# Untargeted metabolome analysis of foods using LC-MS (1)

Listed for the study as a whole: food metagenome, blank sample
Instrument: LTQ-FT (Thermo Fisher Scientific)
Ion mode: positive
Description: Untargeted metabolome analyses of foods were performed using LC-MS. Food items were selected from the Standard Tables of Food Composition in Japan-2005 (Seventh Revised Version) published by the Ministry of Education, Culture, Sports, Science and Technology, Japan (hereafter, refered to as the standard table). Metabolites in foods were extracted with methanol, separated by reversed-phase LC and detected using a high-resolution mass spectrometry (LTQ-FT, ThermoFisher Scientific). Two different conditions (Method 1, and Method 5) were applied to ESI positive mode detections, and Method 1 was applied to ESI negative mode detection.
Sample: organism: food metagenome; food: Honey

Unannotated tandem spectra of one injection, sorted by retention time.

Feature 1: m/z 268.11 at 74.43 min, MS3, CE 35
HIGH, 40-100%:
212.0849
LOW, 0-10%:
252.1790

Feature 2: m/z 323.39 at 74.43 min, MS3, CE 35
HIGH, 40-100%:
133.1208 169.1001 182.9536 197.2743 247.3489
MID, 10-40%:
91.2792 121.3273 127.2115 135.2606 136.9250 139.0555 146.9758 149.0787 154.9213 157.1722 165.0487 170.9803 195.0881 207.2383 267.1274 295.4129 305.3053 308.9077
LOW, 0-10%:
114.7750 131.1263 145.0755 182.0865 185.3383 211.0461

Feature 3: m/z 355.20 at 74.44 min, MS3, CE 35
HIGH, 40-100%:
175.0371 238.9232 262.2620 297.2010
LOW, 0-10%:
191.3997 337.0311

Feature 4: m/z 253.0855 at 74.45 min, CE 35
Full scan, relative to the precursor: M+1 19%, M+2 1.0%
HIGH, 40-100%:
150.9312
MID, 10-40%:
197.1872 217.1278 224.9827 235.1228 238.1758
LOW, 0-10%:
108.9702 123.1207 128.9073 140.9955 143.1040 151.8420 167.1802 183.1116 185.0867 190.9987 211.0531 234.1564 239.1407

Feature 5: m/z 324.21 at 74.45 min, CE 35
HIGH, 40-100%:
268.2468
LOW, 0-10%:
212.1690

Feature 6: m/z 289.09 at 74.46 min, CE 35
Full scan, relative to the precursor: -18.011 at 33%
HIGH, 40-100%:
126.9757 271.1485 280.3014
MID, 10-40%:
211.1862 218.1270 222.8058 243.1350 253.0380
LOW, 0-10%:
83.0969 98.9191 140.9790 169.2051 171.1031 173.0978 189.1435 200.0989 205.0503 207.0901 208.9261 225.0301 227.1280 241.3007 259.1598 265.2808

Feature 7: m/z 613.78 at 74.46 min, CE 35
HIGH, 40-100%:
595.0502
MID, 10-40%:
233.1463 285.0037 380.3454 404.3899 443.1369 482.9718 578.1210
LOW, 0-10%:
383.2984 408.9825 425.3259 537.0016

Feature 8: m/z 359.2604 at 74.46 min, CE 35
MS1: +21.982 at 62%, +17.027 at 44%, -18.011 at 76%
HIGH, 40-100%:
341.1898
MID, 10-40%:
265.1716 323.1991
LOW, 0-10%:
111.1381 136.1581 148.9209 151.0853 197.2175 226.9418 237.9639 246.8930 255.0005 273.1327 282.0559 297.2821 299.2171 310.2250 313.3243 315.3420 316.3953 324.4044 342.0890

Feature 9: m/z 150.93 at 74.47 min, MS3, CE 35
HIGH, 40-100%:
78.8173 106.9012 125.1189

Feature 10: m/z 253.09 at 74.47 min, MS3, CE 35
HIGH, 40-100%:
150.8998 191.4366
MID, 10-40%:
145.6542

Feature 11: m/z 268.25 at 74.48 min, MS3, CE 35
HIGH, 40-100%:
212.0549
LOW, 0-10%:
184.0276 252.2373

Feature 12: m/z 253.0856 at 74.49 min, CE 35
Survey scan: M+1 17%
HIGH, 40-100%:
151.0231
MID, 10-40%:
185.0484 225.2596 235.1227 238.2157
LOW, 0-10%:
90.9874 102.9005 113.1168 118.9085 127.0267 135.0371 146.9552 151.9789 162.8128 167.1345 168.9473 179.1650 181.1366 183.1110 197.1280 199.0605 217.0126 222.9872

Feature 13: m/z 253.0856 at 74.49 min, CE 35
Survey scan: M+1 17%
HIGH, 40-100%:
151.0234 152.0986 239.1676
MID, 10-40%:
105.0836 128.0262 152.9585 162.1696 165.0541 172.1253 197.1944 217.1769 226.2274 237.1672 238.1749 245.1886
LOW, 0-10%:
109.0186 130.1165 170.0762 171.1676 179.9057 182.9382 190.1954 191.0348 195.0665 225.0276 236.0708

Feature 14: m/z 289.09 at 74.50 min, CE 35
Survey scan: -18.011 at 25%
HIGH, 40-100%:
126.9826 271.1266
MID, 10-40%:
132.9292 222.9159 235.0929 241.0168 243.1300 252.9190 280.1888
LOW, 0-10%:
97.0805 108.9395 111.1124 144.9557 151.0711 154.9626 174.9578 182.9618 192.7901 197.1890 198.9617 204.2137 210.9702 220.1017 220.8689 225.0362 229.0746 233.2413 247.1591 259.0523 261.1512 268.0051 270.2377 272.0849

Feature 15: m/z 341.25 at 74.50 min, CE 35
HIGH, 40-100%:
323.3473
LOW, 0-10%:
123.0198 134.9424 211.0879 270.8917 277.8815 305.1557

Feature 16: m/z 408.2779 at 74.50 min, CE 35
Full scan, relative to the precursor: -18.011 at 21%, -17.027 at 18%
HIGH, 40-100%:
390.3486
MID, 10-40%:
201.1070 259.2526 265.0869 311.1778 312.7735 341.1075 345.7907 354.7041 359.0732 370.2452
LOW, 0-10%:
183.0086 289.0859

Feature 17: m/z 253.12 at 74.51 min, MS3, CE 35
HIGH, 40-100%:
151.1145

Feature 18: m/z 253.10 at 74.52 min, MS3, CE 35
HIGH, 40-100%:
150.8556 197.1665

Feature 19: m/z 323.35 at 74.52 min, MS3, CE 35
HIGH, 40-100%:
245.2400 247.3674 305.1322
MID, 10-40%:
105.3944 121.1335 156.9841 168.8016 183.1059 191.1192 209.0336 211.1954 217.2401 277.0589 286.7308
LOW, 0-10%:
93.0782 106.5221 133.1165 173.1405 197.1063 218.7893 225.1088 241.2213 263.1407 287.5652 295.4120

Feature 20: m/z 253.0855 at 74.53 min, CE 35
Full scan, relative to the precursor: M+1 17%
HIGH, 40-100%:
151.0350
MID, 10-40%:
128.9339 169.0362 217.1605 235.1086
LOW, 0-10%:
79.0626 102.9569 179.0269 192.9480 195.0351 207.2056 210.9773 223.1290 225.2521 233.0049

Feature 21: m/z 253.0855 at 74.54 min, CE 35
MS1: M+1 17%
HIGH, 40-100%:
151.0228
MID, 10-40%:
151.9788
LOW, 0-10%:
94.9442 137.0723 155.0949 157.8683 170.0585 171.9647 175.0030 183.1709 189.2168 190.0851 196.8514 205.8911 210.1612 212.8057 226.1744 234.2865 238.0354 239.2987 251.2179

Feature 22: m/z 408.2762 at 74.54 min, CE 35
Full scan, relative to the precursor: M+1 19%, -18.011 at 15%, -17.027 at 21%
HIGH, 40-100%:
390.4307
MID, 10-40%:
241.2216 246.0106 260.2155 265.1969 279.2984 327.3659 348.1620 355.2280 362.0350 391.3283 400.1642
LOW, 0-10%:
133.1007 149.9966 183.1667 189.1109 225.0388 249.2459 255.2807 281.1773 302.3577 311.3195 324.3139 343.3878 349.2522 363.4294 373.2464 394.0831

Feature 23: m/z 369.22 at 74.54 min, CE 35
HIGH, 40-100%:
281.0618 351.3315
MID, 10-40%:
136.8354 188.9932 207.1086 225.2876 237.0702 239.2782 253.1943 265.0312 267.2272 293.2207 323.3851 327.3335 333.3161
LOW, 0-10%:
138.9633 153.0679 164.9694 170.9947 178.9764 191.9404 193.0346 194.9026 197.0629 206.1338 211.1297 219.2726 242.9857 251.1306 262.2147 293.9061 297.1635 307.3079 308.2218 309.2136 325.3438

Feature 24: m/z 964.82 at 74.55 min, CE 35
HIGH, 40-100%:
590.6478 660.5956 877.4293

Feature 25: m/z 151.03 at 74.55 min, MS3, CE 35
HIGH, 40-100%:
106.9229

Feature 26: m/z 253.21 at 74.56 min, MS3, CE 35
HIGH, 40-100%:
128.4727 151.2164 196.9649

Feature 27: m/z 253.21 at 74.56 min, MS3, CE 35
HIGH, 40-100%:
151.1576
MID, 10-40%:
113.7052 151.9298 238.2756

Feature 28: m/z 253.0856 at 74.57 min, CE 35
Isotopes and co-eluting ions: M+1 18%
HIGH, 40-100%:
151.0704 151.9687 152.9318 166.9103 240.2003
MID, 10-40%:
109.0907 121.0041 163.0201 174.1128 175.9346 177.1620 187.9573 211.1563 216.1327 217.8887 225.0545 227.1779 236.2806 238.1958
LOW, 0-10%:
129.0365

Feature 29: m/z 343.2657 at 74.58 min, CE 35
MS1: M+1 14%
HIGH, 40-100%:
325.3577
LOW, 0-10%:
247.0363 307.2679

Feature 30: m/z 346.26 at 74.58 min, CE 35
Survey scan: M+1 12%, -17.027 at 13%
HIGH, 40-100%:
293.2544 328.2922
MID, 10-40%:
163.1132 179.1501 181.2140 219.1480 235.1926 241.1086 253.2914 296.9992 311.1317
LOW, 0-10%:
119.0471 130.8591 154.8743 169.0665 183.1942 184.9026 185.9428 199.2549 202.2321 204.2151 209.2098 211.1893 227.1345 229.1643 246.9114 251.2432 256.2746 260.2875 261.1929 263.1084 279.2610 282.8859 300.1366 310.0569 315.2215

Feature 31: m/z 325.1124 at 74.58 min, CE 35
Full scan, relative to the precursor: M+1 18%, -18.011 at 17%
HIGH, 40-100%:
269.2203 289.9365
MID, 10-40%:
208.0783 215.1033 226.7643 236.2063 248.1467 251.9224 270.1758 298.1196 308.1938
LOW, 0-10%:
129.1614 152.1885 222.0114 228.0164 253.9267 268.1208 272.0507 280.0508

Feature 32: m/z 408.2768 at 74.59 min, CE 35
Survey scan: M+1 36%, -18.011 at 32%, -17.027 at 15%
HIGH, 40-100%:
390.2919
MID, 10-40%:
211.2471 318.3972 320.2663 337.0463 341.1877 355.1495 359.2751 361.9486 391.3577
LOW, 0-10%:
134.9325 158.9455 161.1907 172.0644 185.0699 194.1529 203.2394 241.1388 245.1943 265.2907 284.2478 286.8790 297.2726 323.3695 329.1581 330.0551 363.4057 364.1515 367.1716 373.4435

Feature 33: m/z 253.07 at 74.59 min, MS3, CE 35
HIGH, 40-100%:
253.3059

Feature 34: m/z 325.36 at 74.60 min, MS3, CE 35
HIGH, 40-100%:
307.3248
MID, 10-40%:
94.9944 110.7307 165.1928 169.1114 206.6165 209.3362 224.9980 237.2233 239.2997 246.5316 247.1857 253.1318 279.3618 289.2632
LOW, 0-10%:
97.1654 159.3419 271.4758 297.3550

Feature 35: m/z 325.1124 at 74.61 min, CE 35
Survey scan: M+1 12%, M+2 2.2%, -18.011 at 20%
HIGH, 40-100%:
268.1711 269.1703 289.0291 307.1764
MID, 10-40%:
162.8485 252.9417 271.0999 288.2153
LOW, 0-10%:
142.9573 144.9606 199.0805 210.8992 212.1306 217.0241 222.9977 229.1677 239.1928 240.9319 247.0241 258.8585 309.3819

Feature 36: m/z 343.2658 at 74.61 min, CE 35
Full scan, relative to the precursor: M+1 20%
HIGH, 40-100%:
325.2482
LOW, 0-10%:
307.3481

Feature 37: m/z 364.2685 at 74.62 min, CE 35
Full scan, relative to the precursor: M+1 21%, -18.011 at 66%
HIGH, 40-100%:
345.6749 346.3175 347.3240
MID, 10-40%:
126.8512 133.0419 139.0940 142.9275 151.1461 153.1296 170.9420 197.2524 202.9432 205.1492 256.7907 273.9670 274.9618 282.1739 291.1435 318.1999 319.1531 331.0310 333.1437 355.3537
LOW, 0-10%:
113.0504 152.0810 156.9725 194.9702 198.1165 217.1408 239.0921 242.0404 250.1961 251.0920 292.3014 304.2536 341.2322

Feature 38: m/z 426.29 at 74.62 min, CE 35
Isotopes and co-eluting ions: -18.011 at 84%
HIGH, 40-100%:
283.3540 408.1169
MID, 10-40%:
164.9663 203.2071 223.0773 226.1783 266.0774 352.3678 368.3069 379.9196 384.7528 390.8518 399.2885 409.4284
LOW, 0-10%:
206.8242 340.1335

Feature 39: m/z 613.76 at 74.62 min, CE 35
HIGH, 40-100%:
301.0466 567.2550 596.1817
MID, 10-40%:
381.4520

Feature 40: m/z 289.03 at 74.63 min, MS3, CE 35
HIGH, 40-100%:
253.0032
MID, 10-40%:
144.8472 187.2112 199.3139 261.3884
LOW, 0-10%:
271.3334
